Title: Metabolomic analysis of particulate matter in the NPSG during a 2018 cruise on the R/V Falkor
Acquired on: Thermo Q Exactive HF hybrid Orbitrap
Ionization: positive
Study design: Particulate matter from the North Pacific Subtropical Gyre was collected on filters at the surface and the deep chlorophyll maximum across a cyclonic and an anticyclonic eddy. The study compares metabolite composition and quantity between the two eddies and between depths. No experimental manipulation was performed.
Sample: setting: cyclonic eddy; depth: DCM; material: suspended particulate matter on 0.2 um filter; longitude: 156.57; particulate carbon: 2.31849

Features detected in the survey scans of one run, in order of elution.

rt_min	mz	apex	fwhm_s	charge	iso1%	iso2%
8.49	161.096	5.1e4	12	-	-	-
8.49	216.940	4.7e4	7	-	-	-
8.49	87.045	4.1e4	14	-	-	-
8.50	576.032	4.7e4	16	-	-	-
8.52	198.149	5.8e4	52	-	-	-
8.52	157.987	4.5e4	17	-	-	-
8.52	222.149	4.0e4	7	-	-	-
8.52	153.102	3.8e4	6	-	-	-
8.53	718.021	3.5e5	10	-	-	-
8.53	716.024	3.3e5	10	-	-	-
8.53	198.965	3.1e5	18	-	-	-
8.53	720.019	3.0e5	10	-	-	-
8.53	200.962	2.4e5	8	-	-	-
8.53	714.028	1.8e5	10	-	-	-
8.53	343.005	1.7e5	14	-	-	-
8.53	722.016	1.6e5	10	-	-	-
8.53	345.002	1.4e5	10	-	-	-
8.53	143.154	9.6e4	20	-	-	-
8.53	294.885	7.6e4	41	-	-	-
8.53	214.943	6.6e4	34	-	-	-
8.53	347.000	6.0e4	9	-	-	-
8.53	292.888	5.0e4	11	-	-	-
8.53	164.107	4.1e4	8	-	-	-
8.55	94.546	2.9e5	30	-	-	-
8.55	88.113	2.6e5	17	-	-	-
8.55	247.166	5.8e4	63	-	-	-
8.56	216.021	4.2e4	10	-	-	-
8.58	391.284	4.3e4	15	-	-	-
8.59	575.034	4.7e4	11	-	-	-
8.59	574.034	4.5e4	9	-	-	-
8.62	255.107	5.7e4	17	-	-	-
8.62	341.196	4.3e4	5	-	-	-
8.62	269.175	3.8e4	7	-	-	-
8.64	141.067	4.3e4	9	-	-	-
8.65	239.164	4.4e4	6	-	-	-
8.65	273.133	4.0e4	4	-	-	-
8.65	195.076	3.9e4	8	-	-	-
8.67	272.134	9.2e4	22	-	-	-
8.67	350.217	4.8e4	10	-	-	-
8.67	105.044	4.3e4	15	-	-	-
8.68	94.546	2.7e5	18	-	-	-
8.71	145.061	9.1e4	17	-	-	-
8.71	346.222	3.9e4	7	-	-	-
8.71	316.175	3.8e4	19	-	-	-
8.73	134.081	2.7e5	17	-	-	-
8.74	159.076	2.8e5	23	-	-	-
8.74	148.097	5.0e4	18	-	-	-
8.74	267.927	4.6e4	12	-	-	-
8.74	151.035	3.9e4	6	-	-	-
8.76	94.546	2.8e5	19	-	-	-
8.76	189.123	7.0e4	13	-	-	-
8.76	360.507	4.9e4	7	-	-	-
8.76	218.139	4.8e4	12	-	-	-
8.78	169.122	4.7e4	8	-	-	-
8.78	174.004	4.0e4	7	-	-	-
8.79	266.160	6.5e4	13	-	-	-
8.79	324.201	4.7e4	13	-	-	-
8.79	140.082	4.0e4	8	-	-	-
8.81	149.063	5.8e4	19	-	-	-
8.81	290.269	4.5e4	20	-	-	-
8.82	202.003	4.9e4	9	-	-	-
8.82	95.049	4.5e4	15	-	-	-
8.84	358.510	4.4e4	11	-	-	-
8.87	135.117	4.0e4	7	-	-	-
8.87	181.999	3.9e4	6	-	-	-
8.87	73.065	3.8e4	9	-	-	-
8.88	225.123	4.9e4	29	-	-	-
8.88	171.065	4.1e4	6	-	-	-
8.90	147.100	1.6e5	17	-	-	-
8.90	186.971	4.6e4	20	-	-	-
8.90	101.079	4.2e4	8	-	-	-
8.90	85.077	3.8e4	9	-	-	-
8.90	145.001	3.8e4	24	-	-	-
8.91	368.496	4.5e4	11	-	-	-
8.91	144.113	4.0e4	16	-	-	-
8.93	129.139	4.7e4	10	-	-	-
8.94	90.055	1.6e5	14	-	-	-
8.94	240.023	4.8e4	10	-	-	-
8.97	114.559	3.0e5	119	-	-	-
8.97	105.045	4.3e4	10	-	-	-
8.97	97.040	4.3e4	21	-	-	-
8.97	302.196	4.1e4	6	-	-	-
8.99	872.573	6.7e4	6	-	-	-
8.99	189.123	4.7e4	9	-	-	-
8.99	285.169	4.7e4	5	-	-	-
8.99	99.980	4.5e4	11	-	-	-
8.99	211.097	4.4e4	11	-	-	-
9.00	227.299	4.6e4	27	-	-	-
9.00	95.049	4.4e4	9	-	-	-
9.00	183.996	4.2e4	12	-	-	-
9.00	469.560	3.9e4	12	-	-	-
9.02	257.989	5.2e4	13	-	-	-
9.03	869.080	8.0e4	31	-	-	-
9.03	156.032	6.7e4	29	-	-	-
9.03	343.042	5.2e4	36	-	-	-
9.03	201.011	4.3e4	13	-	-	-
9.03	215.093	4.0e4	6	-	-	-
9.05	95.546	7.0e4	15	-	-	-
9.05	817.075	6.6e4	40	-	-	-
9.05	271.154	4.4e4	6	-	-	-
9.05	151.035	4.2e4	5	-	-	-
9.05	346.038	4.0e4	24	-	-	-
9.08	192.123	3.0e5	15	-	-	-
9.08	556.554	7.8e4	28	-	-	-
9.08	208.984	7.1e4	56	-	-	-
9.08	580.559	5.9e4	11	-	-	-
9.08	115.557	5.8e4	21	-	-	-
9.08	241.143	4.5e4	20	-	-	-
9.08	93.070	4.2e4	7	-	-	-
9.10	325.966	6.0e4	38	-	-	-
9.10	327.964	4.6e4	16	-	-	-
9.11	115.123	1.7e5	11	-	-	-
9.11	715.565	1.3e5	34	-	-	-
9.11	602.017	1.1e5	6	-	-	-
9.11	160.108	7.0e4	6	-	-	-
9.11	105.091	6.8e4	58	-	-	-
9.13	505.048	2.0e5	37	-	-	-
9.13	310.550	1.6e5	38	-	-	-
9.13	498.057	1.1e5	34	-	-	-
9.13	175.108	1.0e5	12	-	-	-
9.13	420.050	5.1e4	12	-	-	-
9.14	876.070	3.1e5	33	-	-	-
9.14	760.028	1.2e5	39	-	-	-
9.14	195.069	9.3e4	13	-	-	-
9.14	234.041	8.1e4	63	-	-	-
9.14	872.574	7.8e4	20	-	-	-
9.14	879.064	6.8e4	11	-	-	-
9.14	211.978	4.7e4	10	-	-	-
9.16	716.025	3.5e5	4	-	-	-
9.16	73.077	2.1e5	3	-	-	-
9.16	85.077	1.8e5	6	-	-	-
9.16	722.016	1.8e5	6	-	-	-
9.16	105.044	1.5e5	5	-	-	-
9.16	345.003	1.5e5	8	-	-	-
9.16	474.552	9.6e4	22	-	-	-
9.16	391.284	6.2e4	15	-	-	-
9.16	185.117	3.9e4	10	-	-	-
9.17	158.118	7.7e4	8	-	-	-
9.19	312.547	2.3e5	38	-	-	-
9.19	821.069	9.4e4	28	-	-	-
9.19	873.572	9.3e4	27	-	-	-
9.19	368.496	5.7e4	32	-	-	-
9.19	439.013	5.1e4	24	-	-	-
9.19	871.575	4.9e4	19	-	-	-
9.20	871.078	2.6e5	31	-	-	-
9.20	416.556	1.5e5	32	-	-	-
9.20	232.044	1.4e5	59	-	-	-
9.20	711.570	1.3e5	21	-	-	-
9.20	611.054	1.2e5	36	-	-	-
9.20	716.562	1.0e5	28	-	-	-
9.20	819.072	9.6e4	40	-	-	-
9.20	73.035	7.9e4	46	-	-	-
9.20	360.507	7.3e4	21	-	-	-
9.20	169.134	4.8e4	25	-	-	-
9.20	446.552	4.6e4	18	-	-	-
9.22	417.555	3.2e5	33	-	-	-
9.22	420.550	3.0e5	38	-	-	-
9.22	604.064	2.5e5	31	-	-	-
9.22	712.568	1.8e5	31	-	-	-
9.22	870.079	1.7e5	34	-	-	-
9.22	394.048	1.4e5	16	-	-	-
9.22	367.547	1.4e5	22	-	-	-
9.22	122.071	1.4e5	10	-	-	-
9.22	761.027	1.1e5	22	-	-	-
9.22	710.570	9.6e4	23	-	-	-
9.22	550.562	8.0e4	20	-	-	-
9.22	90.061	6.4e4	36	-	-	-
9.22	527.555	6.1e4	26	-	-	-
9.22	876.567	5.3e4	13	-	-	-
9.22	602.068	4.7e4	19	-	-	-
9.22	224.128	4.7e4	17	-	-	-
9.22	286.044	4.4e4	20	-	-	-
9.22	209.117	4.3e4	18	-	-	-
9.23	186.160	3.2e5	7	-	-	-
9.23	656.069	3.0e5	38	-	-	-
9.23	603.065	3.0e5	38	-	-	-
9.23	365.550	2.6e5	35	-	-	-
9.23	713.567	2.5e5	27	-	-	-
9.23	723.052	2.4e5	49	-	-	-
9.23	337.051	2.3e5	41	-	-	-
9.23	714.566	2.0e5	32	-	-	-
9.23	664.058	1.9e5	39	-	-	-
9.23	313.545	1.8e5	34	-	-	-
9.23	116.107	1.8e5	6	-	-	-
9.23	71.038	1.8e5	43	-	-	-
9.23	88.064	1.3e5	56	-	-	-
9.23	600.020	1.3e5	36	-	-	-
9.23	500.054	1.2e5	25	-	-	-
9.23	741.565	9.3e4	7	-	-	-
9.23	548.066	8.9e4	28	-	-	-
9.23	598.022	8.3e4	27	-	-	-
9.23	314.544	8.2e4	24	-	-	-
9.23	578.562	8.1e4	28	-	-	-
9.23	601.069	6.7e4	41	-	-	-
9.23	764.021	6.4e4	19	-	-	-
9.23	765.019	5.1e4	12	-	-	-
9.23	396.045	4.1e4	6	-	-	-
9.23	247.058	4.0e4	11	-	-	-
9.25	609.057	3.2e5	36	1	30	-
9.25	269.125	2.6e5	7	-	-	-
9.25	341.045	2.0e5	49	-	-	-
9.25	289.041	2.0e5	44	-	-	-
9.25	472.555	1.9e5	34	-	-	-
9.25	105.104	1.9e5	6	-	-	-
9.25	473.554	1.5e5	35	-	-	-
9.25	363.553	1.3e5	30	-	-	-
9.25	878.067	1.0e5	25	-	-	-
9.25	525.558	9.7e4	27	-	-	-
9.25	105.114	8.1e4	4	-	-	-
9.25	524.559	7.7e4	28	-	-	-
9.25	740.565	6.8e4	20	-	-	-
9.25	523.560	5.9e4	11	-	-	-
9.25	194.070	5.1e4	30	-	-	-
9.25	93.070	4.7e4	10	-	-	-
9.25	141.067	4.7e4	29	-	-	-
9.25	97.040	3.9e4	7	-	-	-
9.25	528.553	3.9e4	5	-	-	-
9.26	344.041	2.9e5	52	-	-	-
9.26	553.558	1.8e5	31	-	-	-
9.26	60.081	1.7e5	6	-	-	-
9.26	449.048	1.6e5	38	-	-	-
9.26	90.092	1.5e5	12	-	-	-
9.26	183.160	6.6e4	12	-	-	-
9.26	738.569	6.5e4	18	-	-	-
9.26	606.561	5.3e4	29	-	-	-
9.26	204.123	5.3e4	8	-	-	-
9.26	507.045	4.8e4	22	-	-	-
9.26	171.010	4.2e4	24	-	-	-
9.28	390.054	9.5e4	25	-	-	-
9.28	422.547	9.3e4	28	-	-	-
9.28	470.558	9.2e4	27	-	-	-
9.28	359.508	7.3e4	21	-	-	-
9.28	60.058	6.1e4	33	-	-	-
9.28	157.097	5.3e4	6	-	-	-
9.28	185.081	4.4e4	9	-	-	-
9.28	111.044	4.1e4	12	-	-	-
9.29	364.552	2.5e5	33	-	-	-
9.29	311.548	2.4e5	38	-	-	-
9.29	557.053	2.3e5	38	1	51	-
9.29	554.556	1.9e5	20	-	-	-
9.29	452.045	1.8e5	43	-	-	-
9.29	392.051	1.6e5	36	-	-	-
9.29	184.144	1.3e5	8	-	-	-
9.29	666.054	9.1e4	33	-	-	-
9.29	603.016	7.1e4	25	-	-	-
9.29	654.072	7.1e4	38	-	-	-
9.29	875.569	7.0e4	24	-	-	-
9.29	526.557	6.8e4	31	-	-	-
9.29	475.551	6.3e4	15	-	-	-
9.29	227.298	5.1e4	25	-	-	-
9.29	215.093	4.4e4	14	-	-	-
9.29	195.102	4.1e4	14	-	-	-
9.31	877.069	1.9e5	33	-	-	-
9.31	552.559	1.8e5	35	-	-	-
9.31	421.549	1.6e5	35	-	-	-
9.31	874.571	7.8e4	15	-	-	-
9.31	580.558	6.7e4	18	-	-	-
9.31	725.049	6.2e4	33	-	-	-
9.31	141.102	4.6e4	6	-	-	-
9.31	316.212	4.1e4	12	-	-	-
9.33	86.097	2.7e5	5	-	-	-
9.33	549.065	2.5e5	36	-	-	-
9.33	397.044	1.5e5	49	-	-	-
9.33	134.118	1.4e5	5	-	-	-
9.33	172.144	1.1e5	5	-	-	-
9.33	131.118	1.1e5	5	-	-	-
9.33	128.983	7.2e4	25	-	-	-
9.34	103.051	2.0e5	63	-	-	-
9.34	471.556	1.6e5	38	-	-	-
9.34	110.060	1.4e5	7	-	-	-
9.34	601.018	1.1e5	28	-	-	-
9.34	144.113	1.1e5	7	-	-	-
9.34	138.103	1.1e5	5	-	-	-
9.34	368.546	6.4e4	21	-	-	-
9.34	117.102	6.1e4	5	-	-	-
9.34	739.567	6.0e4	23	-	-	-
9.34	140.082	4.5e4	19	-	-	-
9.36	109.076	2.5e5	5	-	-	-
9.36	87.092	2.4e5	5	-	-	-
9.36	126.103	2.3e5	5	-	-	-
9.36	172.007	2.2e5	61	-	-	-
9.36	366.549	2.1e5	35	-	-	-
9.36	85.077	1.6e5	7	-	-	-
9.36	551.561	1.3e5	27	-	-	-
9.36	99.092	1.2e5	5	-	-	-
9.36	137.063	1.1e5	5	-	-	-
9.36	555.555	1.1e5	28	-	-	-
9.36	170.140	9.7e4	5	-	-	-
9.36	599.021	8.9e4	43	-	-	-
9.36	121.089	7.6e4	22	-	-	-
9.36	202.003	6.7e4	45	-	-	-
9.36	153.113	5.9e4	4	-	-	-
9.36	605.563	5.5e4	10	-	-	-
9.36	98.060	5.4e4	5	-	-	-
9.36	135.092	5.4e4	5	-	-	-
9.36	170.129	5.3e4	5	-	-	-
9.36	607.559	4.1e4	14	-	-	-
9.37	117.055	2.0e5	17	-	-	-
9.37	151.087	2.0e5	6	-	-	-
9.37	128.118	2.0e5	8	-	-	-
9.37	114.103	1.5e5	5	-	-	-
9.37	112.087	1.4e5	5	-	-	-
9.37	443.057	1.3e5	38	-	-	-
9.37	214.017	1.2e5	76	-	-	-
9.37	88.087	1.2e5	5	-	-	-
9.37	76.076	8.3e4	4	-	-	-
9.37	823.067	6.7e4	40	-	-	-
9.37	173.991	6.3e4	32	-	-	-
9.37	722.052	6.1e4	45	-	-	-
9.37	717.561	4.8e4	11	-	-	-
9.37	200.139	4.8e4	4	-	-	-
9.37	486.973	4.3e4	17	-	-	-
9.39	111.039	2.1e5	63	-	-	-
9.39	762.025	9.7e4	44	-	-	-
9.39	121.076	9.2e4	5	-	-	-
9.39	139.098	7.5e4	6	-	-	-
9.39	206.987	7.0e4	62	-	-	-
9.39	758.030	5.7e4	39	-	-	-
9.39	440.012	5.3e4	23	-	-	-
9.39	103.551	4.4e4	8	-	-	-
9.40	86.072	2.3e5	6	-	-	-
9.40	185.981	1.2e5	54	-	-	-
9.40	358.510	7.7e4	36	-	-	-
9.40	309.551	5.0e4	29	-	-	-
9.42	759.029	9.5e4	28	-	-	-
9.42	171.994	7.7e4	20	-	-	-
9.42	200.002	6.9e4	33	-	-	-
9.42	95.546	5.1e4	57	-	-	-
9.43	236.987	1.1e5	56	-	-	-
9.43	104.050	4.0e4	9	-	-	-
9.45	60.058	3.1e5	13	-	-	-
9.45	212.020	1.6e5	79	-	-	-
9.45	174.988	1.4e5	30	-	-	-
9.46	170.010	2.5e5	70	-	-	-
9.46	184.967	1.2e5	19	-	-	-
9.46	217.963	1.2e5	46	-	-	-
9.46	234.989	7.6e4	44	-	-	-
9.46	367.497	7.2e4	25	-	-	-
9.46	216.021	7.1e4	57	-	-	-
9.46	327.964	4.8e4	19	-	-	-
9.46	196.067	4.3e4	8	-	-	-
9.46	182.987	4.1e4	11	-	-	-
9.48	199.014	1.7e5	38	-	-	-
9.48	186.971	7.2e4	23	-	-	-
9.48	130.980	5.5e4	43	-	-	-
9.49	94.546	3.5e5	51	-	-	-
9.51	174.995	2.8e5	24	-	-	-
9.51	181.986	2.7e5	57	-	-	-
9.51	221.957	9.8e4	64	-	-	-
9.51	186.965	4.8e4	16	-	-	-
9.52	114.559	3.5e5	290	-	-	-
9.52	183.983	3.1e5	62	1	13	13
9.52	156.978	3.0e5	64	-	-	-
9.52	209.981	2.3e5	60	-	-	-
9.52	219.960	1.8e5	60	-	-	-
9.52	293.923	1.3e5	18	-	-	-
9.52	263.932	1.1e5	11	-	-	-
9.52	182.970	1.1e5	26	-	-	-
9.52	176.992	1.0e5	22	-	-	-
9.52	213.981	8.4e4	18	-	-	-
9.52	174.010	7.2e4	20	-	-	-
9.52	162.076	5.9e4	7	-	-	-
9.52	160.977	5.7e4	17	-	-	-
9.52	270.914	4.6e4	7	-	-	-
9.52	145.108	4.6e4	5	-	-	-
9.52	315.880	4.5e4	10	-	-	-
9.52	488.970	4.4e4	18	-	-	-
9.52	307.904	4.2e4	8	-	-	-
9.54	168.961	3.2e5	27	-	-	-
9.54	293.931	2.5e5	15	-	-	-
9.54	198.965	2.3e5	12	-	-	-
9.54	170.958	2.0e5	28	-	-	-
9.54	200.962	1.9e5	10	-	-	-
9.54	252.904	1.8e5	16	-	-	-
9.54	265.929	1.4e5	16	1	26	65
9.54	301.906	1.3e5	11	-	-	-
9.54	295.928	1.2e5	15	-	-	-
9.54	238.984	7.4e4	30	-	-	-
9.54	299.909	6.2e4	11	-	-	-
9.54	174.004	5.5e4	43	-	-	-
9.54	157.939	5.2e4	9	-	-	-
9.54	133.968	4.7e4	21	-	-	-
9.54	188.968	4.3e4	15	-	-	-
9.54	381.855	4.3e4	6	-	-	-
9.54	279.903	4.2e4	7	-	-	-
9.54	277.906	4.1e4	9	-	-	-
9.55	117.955	1.3e5	28	-	-	-
9.55	303.902	8.3e4	17	-	-	-
9.55	296.882	6.3e4	10	-	-	-
9.55	387.846	5.2e4	11	-	-	-
9.55	313.883	4.5e4	13	-	-	-
9.57	236.926	5.8e4	16	-	-	-
9.58	250.907	1.4e5	17	-	-	-
9.58	275.956	1.4e5	15	-	-	-
9.58	269.105	1.3e5	15	-	-	-
9.58	383.852	8.2e4	16	-	-	-
9.58	254.901	7.2e4	13	-	-	-
9.58	305.908	7.1e4	10	-	-	-
9.58	163.012	4.8e4	7	-	-	-
9.58	117.991	4.7e4	7	-	-	-
